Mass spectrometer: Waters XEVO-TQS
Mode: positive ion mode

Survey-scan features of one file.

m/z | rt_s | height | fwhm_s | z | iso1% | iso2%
760.491 | 82 | 2.8e7 | 8 | - | - | -
834.290 | 82 | 2.6e7 | 8 | - | - | -
757.355 | 83 | 3.2e7 | 13 | - | - | -
612.185 | 83 | 3.1e7 | 9 | - | - | -
760.427 | 83 | 2.9e7 | 10 | - | - | -
834.354 | 83 | 2.7e7 | 5 | - | - | -
686.499 | 83 | 2.7e7 | 8 | - | - | -
686.755 | 83 | 2.5e7 | 7 | - | - | -
760.555 | 83 | 2.5e7 | 9 | - | - | -
611.993 | 85 | 3.6e7 | 13 | - | - | -
760.363 | 85 | 3.4e7 | 11 | - | - | -
834.162 | 85 | 2.9e7 | 9 | - | - | -
686.435 | 86 | 3.2e7 | 10 | - | - | -
714.790 | 86 | 3.1e7 | 5 | - | - | -
734.120 | 86 | 2.8e7 | 7 | - | - | -
686.563 | 86 | 2.6e7 | 7 | - | - | -
612.313 | 86 | 2.6e7 | 7 | - | - | -
686.627 | 86 | 2.5e7 | 7 | - | - | -
487.621 | 90 | 6.5e7 | 7 | - | - | -
459.775 | 90 | 5.3e7 | 9 | - | - | -
487.685 | 90 | 4.8e7 | 7 | - | - | -
515.850 | 90 | 4.4e7 | 7 | - | - | -
487.749 | 90 | 3.9e7 | 5 | - | - | -
362.666 | 90 | 3.8e7 | 15 | - | - | -
240.010 | 90 | 3.4e7 | 17 | - | - | -
388.336 | 91 | 3.8e7 | 9 | - | - | -
388.272 | 91 | 3.8e7 | 9 | - | - | -
388.208 | 91 | 3.7e7 | 9 | - | - | -
388.080 | 91 | 3.6e7 | 9 | - | - | -
388.144 | 91 | 3.6e7 | 9 | - | - | -
388.400 | 91 | 3.5e7 | 9 | - | - | -
388.464 | 91 | 3.4e7 | 9 | - | - | -
387.952 | 91 | 3.2e7 | 8 | - | - | -
387.888 | 91 | 3.2e7 | 8 | - | - | -
388.016 | 91 | 3.1e7 | 8 | - | - | -
388.528 | 91 | 3.1e7 | 8 | - | - | -
326.305 | 91 | 2.5e7 | 9 | - | - | -
326.369 | 93 | 2.8e7 | 10 | - | - | -
452.990 | 95 | 2.1e7 | 10 | - | - | -
452.734 | 95 | 2.0e7 | 8 | - | - | -
240.266 | 96 | 3.4e7 | 35 | - | - | -
452.670 | 96 | 2.0e7 | 7 | - | - | -
452.798 | 96 | 1.9e7 | 9 | - | - | -
240.074 | 97 | 4.0e7 | 15 | - | - | -
240.202 | 97 | 3.8e7 | 32 | - | - | -
240.330 | 97 | 3.7e7 | 32 | - | - | -
240.138 | 97 | 3.7e7 | 15 | - | - | -
240.458 | 97 | 3.7e7 | 15 | - | - | -
240.394 | 97 | 3.7e7 | 14 | - | - | -
239.946 | 97 | 3.5e7 | 17 | - | - | -
239.882 | 97 | 3.1e7 | 13 | - | - | -
239.818 | 97 | 3.0e7 | 13 | - | - | -
240.522 | 97 | 2.6e7 | 15 | - | - | -
334.756 | 97 | 2.6e7 | 10 | - | - | -
239.754 | 97 | 2.4e7 | 10 | - | - | -
453.054 | 97 | 2.4e7 | 9 | - | - | -
452.926 | 97 | 2.2e7 | 11 | - | - | -
305.692 | 98 | 3.1e7 | 14 | - | - | -
305.756 | 98 | 2.3e7 | 5 | - | - | -
409.269 | 101 | 1.9e7 | 6 | - | - | -
408.885 | 101 | 1.8e7 | 10 | - | - | -
408.821 | 101 | 1.6e7 | 5 | - | - | -
409.205 | 102 | 2.1e7 | 6 | - | - | -
409.141 | 102 | 2.1e7 | 10 | - | - | -
734.312 | 102 | 1.9e7 | 9 | - | - | -
408.949 | 104 | 2.0e7 | 9 | - | - | -
694.756 | 107 | 1.9e7 | 7 | - | - | -
831.410 | 109 | 3.7e7 | 99 | - | - | -
694.436 | 109 | 3.2e7 | 40 | - | - | -
834.418 | 109 | 3.1e7 | 33 | - | - | -
327.394 | 109 | 1.9e7 | 11 | - | - | -
833.266 | 110 | 3.9e7 | 119 | - | - | -
694.564 | 110 | 2.3e7 | 16 | - | - | -
778.861 | 110 | 1.9e7 | 10 | - | - | -
778.989 | 110 | 1.7e7 | 10 | - | - | -
834.098 | 111 | 4.1e7 | 110 | - | - | -
834.546 | 111 | 2.6e7 | 29 | - | - | -
712.550 | 111 | 2.3e7 | 13 | - | - | -
535.693 | 111 | 1.9e7 | 6 | - | - | -
834.290 | 112 | 3.5e7 | 56 | - | - | -
761.003 | 112 | 2.7e7 | 32 | - | - | -
834.802 | 112 | 2.4e7 | 22 | - | - | -
834.866 | 112 | 2.3e7 | 18 | - | - | -
683.298 | 112 | 2.2e7 | 11 | - | - | -
833.330 | 113 | 4.2e7 | 114 | - | - | -
694.372 | 113 | 3.9e7 | 94 | - | - | -
834.226 | 113 | 3.5e7 | 98 | - | - | -
834.354 | 113 | 3.1e7 | 38 | - | - | -
760.683 | 113 | 3.0e7 | 37 | - | - | -
761.195 | 113 | 2.5e7 | 22 | - | - | -
835.186 | 113 | 2.4e7 | 15 | - | - | -
687.267 | 114 | 2.1e7 | 17 | - | - | -
751.210 | 115 | 4.4e7 | 27 | - | - | -
750.570 | 115 | 4.1e7 | 29 | - | - | -
750.442 | 115 | 3.7e7 | 24 | - | - | -
686.755 | 115 | 2.7e7 | 33 | - | - | -
687.139 | 115 | 2.5e7 | 21 | - | - | -
737.833 | 115 | 2.1e7 | 8 | - | - | -
750.954 | 117 | 4.8e7 | 32 | - | - | -
750.890 | 117 | 4.8e7 | 33 | - | - | -
750.826 | 117 | 4.8e7 | 30 | - | - | -
751.018 | 117 | 4.7e7 | 35 | - | - | -
750.762 | 117 | 4.7e7 | 31 | - | - | -
751.146 | 117 | 4.7e7 | 29 | - | - | -
751.082 | 117 | 4.6e7 | 33 | - | - | -
750.698 | 117 | 4.5e7 | 32 | - | - | -
750.634 | 117 | 4.1e7 | 32 | - | - | -
750.506 | 117 | 3.9e7 | 27 | - | - | -
751.274 | 117 | 3.6e7 | 30 | - | - | -
712.422 | 117 | 3.5e7 | 95 | - | - | -
751.402 | 117 | 3.4e7 | 27 | - | - | -
751.466 | 117 | 3.2e7 | 27 | - | - | -
751.594 | 117 | 2.9e7 | 6 | - | - | -
686.691 | 117 | 2.8e7 | 32 | - | - | -
751.658 | 117 | 2.8e7 | 15 | - | - | -
751.786 | 117 | 2.7e7 | 13 | - | - | -
751.722 | 117 | 2.7e7 | 10 | - | - | -
751.914 | 117 | 2.6e7 | 8 | - | - | -
751.978 | 117 | 2.5e7 | 8 | - | - | -
761.131 | 117 | 2.5e7 | 31 | - | - | -
752.170 | 117 | 2.3e7 | 5 | - | - | -
714.854 | 118 | 3.4e7 | 79 | - | - | -
831.346 | 118 | 2.8e7 | 32 | - | - | -
694.500 | 118 | 2.7e7 | 25 | - | - | -
686.499 | 119 | 3.4e7 | 59 | - | - | -
751.338 | 119 | 3.3e7 | 32 | - | - | -
751.530 | 119 | 2.9e7 | 16 | - | - | -
712.486 | 119 | 2.9e7 | 30 | - | - | -
687.203 | 119 | 2.4e7 | 17 | - | - | -
714.726 | 120 | 3.2e7 | 29 | - | - | -
692.259 | 120 | 3.2e7 | 26 | - | - | -
714.982 | 120 | 3.2e7 | 37 | - | - | -
760.875 | 120 | 3.0e7 | 34 | - | - | -
714.534 | 120 | 2.8e7 | 23 | - | - | -
834.994 | 120 | 2.3e7 | 21 | - | - | -
715.302 | 120 | 2.3e7 | 6 | - | - | -
714.406 | 120 | 2.3e7 | 7 | - | - | -
757.355 | 121 | 3.7e7 | 110 | - | - | -
714.790 | 121 | 3.3e7 | 79 | - | - | -
715.046 | 121 | 3.2e7 | 80 | - | - | -
715.110 | 121 | 3.1e7 | 23 | - | - | -
715.174 | 121 | 2.9e7 | 18 | - | - | -
715.238 | 121 | 2.6e7 | 16 | - | - | -
834.674 | 121 | 2.6e7 | 23 | - | - | -
760.939 | 122 | 3.0e7 | 33 | - | - | -
686.627 | 122 | 2.9e7 | 34 | - | - | -
686.819 | 122 | 2.8e7 | 42 | - | - | -
834.482 | 122 | 2.8e7 | 30 | - | - | -
834.162 | 123 | 3.7e7 | 98 | - | - | -
714.662 | 123 | 3.2e7 | 72 | - | - | -
760.491 | 123 | 3.1e7 | 59 | - | - | -
834.930 | 123 | 2.7e7 | 24 | - | - | -
760.811 | 125 | 2.7e7 | 37 | - | - | -
687.011 | 125 | 2.5e7 | 29 | - | - | -
760.619 | 126 | 3.1e7 | 32 | - | - | -
760.555 | 126 | 3.1e7 | 38 | - | - | -
734.248 | 126 | 2.9e7 | 33 | - | - | -
760.747 | 126 | 2.9e7 | 40 | - | - | -
515.914 | 126 | 2.6e7 | 8 | - | - | -
513.737 | 127 | 4.9e7 | 117 | - | - | -
515.786 | 127 | 4.6e7 | 115 | - | - | -
515.850 | 127 | 4.1e7 | 16 | - | - | -
487.685 | 127 | 3.9e7 | 21 | - | - | -
714.598 | 127 | 3.3e7 | 23 | - | - | -
714.470 | 127 | 2.7e7 | 17 | - | - | -
687.075 | 127 | 2.6e7 | 33 | - | - | -
535.949 | 127 | 2.5e7 | 26 | - | - | -
487.621 | 128 | 4.9e7 | 113 | - | - | -
459.711 | 128 | 4.9e7 | 110 | - | - | -
459.775 | 128 | 3.9e7 | 11 | - | - | -
487.749 | 128 | 3.4e7 | 13 | - | - | -
733.864 | 129 | 4.3e7 | 117 | - | - | -
734.120 | 129 | 3.5e7 | 40 | - | - | -
734.184 | 129 | 3.1e7 | 38 | - | - | -
686.883 | 129 | 2.8e7 | 33 | - | - | -
459.839 | 129 | 2.8e7 | 6 | - | - | -
687.139 | 129 | 2.6e7 | 5 | - | - | -
709.221 | 130 | 4.1e7 | 90 | - | - | -
734.056 | 130 | 3.8e7 | 106 | - | - | -
714.918 | 130 | 3.4e7 | 82 | - | - | -
487.813 | 130 | 2.6e7 | 7 | - | - | -
327.266 | 133 | 3.4e7 | 113 | - | - | -
327.202 | 134 | 3.9e7 | 127 | - | - | -
327.330 | 134 | 3.3e7 | 42 | - | - | -
326.241 | 135 | 3.1e7 | 5 | - | - | -
326.433 | 136 | 4.4e7 | 69 | - | - | -
326.369 | 136 | 3.6e7 | 9 | - | - | -
326.305 | 136 | 3.3e7 | 6 | - | - | -
326.113 | 136 | 3.1e7 | 5 | - | - | -
686.563 | 136 | 3.0e7 | 57 | - | - | -
388.400 | 136 | 2.9e7 | 5 | - | - | -
388.144 | 137 | 3.5e7 | 7 | - | - | -
612.377 | 138 | 2.5e7 | 40 | - | - | -
240.330 | 142 | 4.1e7 | 35 | - | - | -
331.555 | 142 | 3.8e7 | 27 | - | - | -
240.394 | 142 | 3.7e7 | 10 | - | - | -
240.458 | 142 | 3.2e7 | 6 | - | - | -
239.818 | 142 | 2.8e7 | 5 | - | - | -
240.074 | 144 | 3.2e7 | 26 | - | - | -
239.882 | 145 | 3.1e7 | 11 | - | - | -
327.330 | 146 | 2.8e7 | 5 | - | - | -
305.692 | 149 | 3.2e7 | 6 | - | - | -
686.691 | 154 | 2.7e7 | 11 | - | - | -
487.685 | 156 | 2.7e7 | 18 | - | - | -
714.598 | 160 | 3.0e7 | 43 | - | - | -
694.436 | 160 | 2.8e7 | 25 | - | - | -
751.018 | 164 | 3.0e7 | 13 | - | - | -
750.762 | 164 | 2.9e7 | 18 | - | - | -
714.982 | 166 | 3.1e7 | 34 | - | - | -
834.354 | 167 | 2.8e7 | 15 | - | - | -
515.850 | 168 | 2.5e7 | 9 | - | - | -
686.755 | 169 | 2.6e7 | 15 | - | - | -
714.726 | 170 | 3.0e7 | 46 | - | - | -
750.826 | 170 | 2.8e7 | 18 | - | - | -
751.082 | 170 | 2.7e7 | 16 | - | - | -
750.890 | 172 | 3.2e7 | 9 | - | - | -
750.954 | 172 | 3.0e7 | 10 | - | - | -
240.394 | 172 | 2.6e7 | 16 | - | - | -
327.330 | 174 | 3.0e7 | 32 | - | - | -
331.555 | 177 | 3.7e7 | 24 | - | - | -
686.819 | 183 | 2.5e7 | 10 | - | - | -
694.436 | 184 | 2.7e7 | 13 | - | - | -
834.354 | 185 | 2.7e7 | 16 | - | - | -
686.755 | 185 | 2.6e7 | 13 | - | - | -
760.555 | 187 | 2.6e7 | 10 | - | - | -
240.010 | 199 | 3.8e7 | 62 | - | - | -
240.202 | 200 | 4.5e7 | 77 | - | - | -
240.074 | 200 | 4.4e7 | 24 | - | - | -
240.330 | 200 | 4.1e7 | 32 | - | - | -
240.138 | 200 | 3.9e7 | 62 | - | - | -
132.006 | 201 | 7.2e7 | 9 | - | - | -
132.070 | 201 | 6.8e7 | 9 | - | - | -
132.198 | 201 | 6.7e7 | 9 | - | - | -
131.814 | 201 | 6.6e7 | 7 | - | - | -
132.134 | 201 | 6.6e7 | 9 | - | - | -
131.942 | 201 | 6.5e7 | 9 | - | - | -
131.750 | 201 | 6.3e7 | 9 | - | - | -
131.686 | 201 | 5.8e7 | 8 | - | - | -
132.326 | 201 | 5.1e7 | 7 | - | - | -
131.622 | 201 | 4.9e7 | 7 | - | - | -
131.878 | 202 | 6.4e7 | 9 | - | - | -
132.262 | 203 | 6.1e7 | 10 | - | - | -
131.558 | 203 | 4.3e7 | 5 | - | - | -
760.427 | 204 | 3.7e7 | 111 | - | - | -
331.555 | 207 | 4.6e7 | 16 | - | - | -
612.441 | 207 | 4.6e7 | 38 | - | - | -
733.736 | 207 | 4.3e7 | 123 | - | - | -
733.992 | 207 | 4.3e7 | 114 | - | - | -
612.377 | 208 | 5.0e7 | 45 | - | - | -
334.692 | 208 | 4.4e7 | 83 | - | - | -
537.037 | 209 | 3.6e7 | 6 | - | - | -
536.013 | 210 | 6.6e7 | 40 | - | - | -
535.693 | 210 | 6.0e7 | 38 | - | - | -
535.565 | 210 | 5.4e7 | 31 | - | - | -
536.269 | 210 | 5.2e7 | 34 | - | - | -
535.885 | 211 | 6.4e7 | 38 | - | - | -
535.821 | 211 | 6.3e7 | 38 | - | - | -
535.949 | 211 | 6.3e7 | 40 | - | - | -
536.141 | 211 | 6.2e7 | 39 | - | - | -
536.205 | 211 | 5.8e7 | 34 | - | - | -
536.333 | 211 | 4.6e7 | 30 | - | - | -
536.397 | 211 | 4.5e7 | 24 | - | - | -
362.666 | 211 | 3.9e7 | 80 | - | - | -
535.437 | 211 | 3.6e7 | 10 | - | - | -
536.973 | 211 | 3.5e7 | 10 | - | - | -
536.077 | 212 | 6.3e7 | 40 | - | - | -
686.499 | 212 | 4.0e7 | 69 | - | - | -
536.781 | 212 | 3.5e7 | 8 | - | - | -
535.629 | 214 | 5.8e7 | 35 | - | - | -
536.461 | 214 | 4.1e7 | 24 | - | - | -
694.308 | 214 | 3.5e7 | 14 | - | - | -
535.757 | 215 | 6.5e7 | 37 | - | - | -
751.786 | 215 | 6.2e7 | 9 | - | - | -
752.042 | 215 | 6.2e7 | 7 | - | - | -
751.914 | 215 | 6.1e7 | 8 | - | - | -
751.850 | 215 | 6.0e7 | 8 | - | - | -
751.978 | 215 | 6.0e7 | 8 | - | - | -
751.722 | 215 | 5.9e7 | 8 | - | - | -
752.106 | 215 | 5.7e7 | 8 | - | - | -
751.658 | 215 | 5.4e7 | 8 | - | - | -
751.594 | 215 | 5.3e7 | 8 | - | - | -
752.170 | 215 | 5.0e7 | 7 | - | - | -
536.525 | 215 | 4.6e7 | 13 | - | - | -
535.501 | 215 | 4.5e7 | 29 | - | - | -
326.818 | 215 | 4.0e7 | 11 | - | - | -
609.369 | 216 | 5.8e7 | 52 | - | - | -
752.298 | 216 | 4.7e7 | 5 | - | - | -
686.563 | 216 | 3.7e7 | 17 | - | - | -
612.249 | 217 | 6.1e7 | 55 | - | - | -
240.074 | 217 | 4.0e7 | 8 | - | - | -
612.505 | 217 | 3.9e7 | 24 | - | - | -
240.138 | 217 | 3.7e7 | 17 | - | - | -
612.313 | 218 | 5.4e7 | 48 | - | - | -
750.890 | 219 | 9.4e7 | 5 | - | - | -
750.762 | 219 | 8.7e7 | 5 | - | - | -
750.826 | 219 | 8.4e7 | 5 | - | - | -
751.018 | 219 | 8.4e7 | 5 | - | - | -
751.146 | 219 | 8.2e7 | 5 | - | - | -
750.698 | 219 | 8.1e7 | 5 | - | - | -
750.634 | 219 | 8.0e7 | 5 | - | - | -
751.466 | 219 | 6.0e7 | 7 | - | - | -
751.402 | 219 | 5.8e7 | 6 | - | - | -
751.530 | 219 | 5.3e7 | 8 | - | - | -
733.864 | 223 | 4.2e7 | 7 | - | - | -
733.544 | 224 | 4.4e7 | 11 | - | - | -
733.672 | 224 | 4.0e7 | 15 | - | - | -
834.226 | 227 | 3.3e7 | 10 | - | - | -
714.726 | 228 | 1.3e8 | 17 | - | - | -
714.918 | 228 | 1.2e8 | 18 | - | - | -
714.854 | 228 | 1.2e8 | 18 | - | - | -
714.470 | 228 | 1.1e8 | 17 | - | - | -
714.406 | 228 | 8.6e7 | 17 | - | - | -
715.430 | 228 | 7.6e7 | 17 | - | - | -
714.342 | 228 | 7.1e7 | 20 | - | - | -
715.494 | 228 | 6.8e7 | 16 | - | - | -
715.622 | 228 | 6.7e7 | 18 | - | - | -
715.558 | 228 | 6.5e7 | 25 | - | - | -
715.686 | 228 | 6.5e7 | 20 | - | - | -
715.814 | 228 | 6.0e7 | 15 | - | - | -
716.134 | 228 | 5.1e7 | 10 | - | - | -
714.278 | 228 | 4.2e7 | 7 | - | - | -
831.410 | 228 | 3.4e7 | 8 | - | - | -
714.790 | 230 | 1.3e8 | 18 | - | - | -
714.982 | 230 | 1.2e8 | 24 | - | - | -
714.598 | 230 | 1.2e8 | 18 | - | - | -
714.534 | 230 | 1.1e8 | 17 | - | - | -
715.238 | 230 | 1.0e8 | 16 | - | - | -
715.302 | 230 | 9.1e7 | 17 | - | - | -
716.070 | 230 | 5.2e7 | 15 | - | - | -
716.198 | 230 | 4.7e7 | 8 | - | - | -
716.262 | 230 | 4.1e7 | 8 | - | - | -
715.046 | 231 | 1.2e8 | 20 | - | - | -
715.110 | 231 | 1.2e8 | 18 | - | - | -
714.662 | 232 | 1.2e8 | 17 | - | - | -
715.174 | 232 | 1.1e8 | 17 | - | - | -
715.366 | 232 | 9.0e7 | 16 | - | - | -
715.878 | 232 | 6.2e7 | 15 | - | - | -
715.750 | 232 | 6.1e7 | 16 | - | - | -
715.942 | 232 | 5.6e7 | 16 | - | - | -
716.006 | 232 | 5.3e7 | 18 | - | - | -
834.162 | 244 | 3.5e7 | 20 | - | - | -
750.826 | 247 | 4.1e7 | 70 | - | - | -
694.372 | 248 | 4.5e7 | 135 | - | - | -
738.345 | 251 | 4.4e7 | 28 | - | - | -
327.330 | 251 | 4.0e7 | 34 | - | - | -
709.221 | 253 | 5.0e7 | 91 | - | - | -
712.422 | 253 | 4.0e7 | 38 | - | - | -
513.737 | 253 | 3.7e7 | 13 | - | - | -
738.025 | 255 | 6.7e7 | 35 | - | - | -
737.897 | 255 | 6.6e7 | 39 | - | - | -
737.769 | 255 | 6.6e7 | 39 | - | - | -
737.513 | 255 | 5.8e7 | 38 | - | - | -
737.577 | 255 | 5.8e7 | 38 | - | - | -
738.217 | 255 | 5.6e7 | 38 | - | - | -
738.281 | 255 | 5.4e7 | 31 | - | - | -
737.449 | 255 | 5.2e7 | 40 | - | - | -
750.890 | 255 | 4.4e7 | 86 | - | - | -
694.436 | 255 | 4.1e7 | 22 | - | - | -
751.018 | 255 | 4.0e7 | 74 | - | - | -
750.634 | 255 | 3.7e7 | 5 | - | - | -
738.089 | 256 | 6.9e7 | 36 | - | - | -
737.961 | 256 | 6.7e7 | 35 | - | - | -
737.705 | 256 | 6.6e7 | 36 | - | - | -
737.641 | 256 | 6.1e7 | 44 | - | - | -
738.153 | 256 | 6.1e7 | 42 | - | - | -
737.385 | 256 | 4.9e7 | 26 | - | - | -
750.954 | 256 | 4.2e7 | 91 | - | - | -
738.409 | 256 | 4.1e7 | 21 | - | - | -
750.698 | 256 | 4.0e7 | 49 | - | - | -
738.473 | 256 | 3.7e7 | 18 | - | - | -
737.833 | 257 | 7.0e7 | 39 | - | - | -
326.433 | 258 | 3.8e7 | 24 | - | - | -
750.762 | 261 | 4.1e7 | 65 | - | - | -
751.082 | 261 | 3.9e7 | 75 | - | - | -
751.146 | 261 | 3.7e7 | 50 | - | - | -
750.634 | 265 | 3.4e7 | 30 | - | - | -
760.491 | 275 | 2.8e7 | 23 | - | - | -
734.056 | 277 | 3.2e7 | 50 | - | - | -
733.992 | 279 | 3.4e7 | 39 | - | - | -
609.369 | 284 | 3.6e7 | 113 | - | - | -
712.422 | 284 | 2.9e7 | 24 | - | - | -
834.290 | 287 | 2.7e7 | 10 | - | - | -
327.330 | 288 | 3.0e7 | 21 | - | - | -
240.266 | 291 | 2.8e7 | 17 | - | - | -
612.313 | 293 | 2.9e7 | 115 | - | - | -
686.563 | 295 | 2.9e7 | 21 | - | - | -
240.202 | 295 | 2.7e7 | 14 | - | - | -
760.555 | 299 | 2.6e7 | 11 | - | - | -
733.928 | 300 | 3.9e7 | 61 | - | - | -
694.436 | 308 | 2.9e7 | 10 | - | - | -
686.563 | 308 | 2.8e7 | 9 | - | - | -
686.691 | 308 | 2.7e7 | 9 | - | - | -
686.627 | 311 | 2.6e7 | 8 | - | - | -
515.850 | 314 | 2.6e7 | 11 | - | - | -
240.202 | 315 | 3.0e7 | 14 | - | - | -
362.666 | 316 | 2.9e7 | 17 | - | - | -
750.762 | 319 | 2.9e7 | 16 | - | - | -
760.811 | 319 | 2.6e7 | 6 | - | - | -
750.826 | 321 | 2.8e7 | 13 | - | - | -
714.534 | 322 | 2.9e7 | 10 | - | - | -
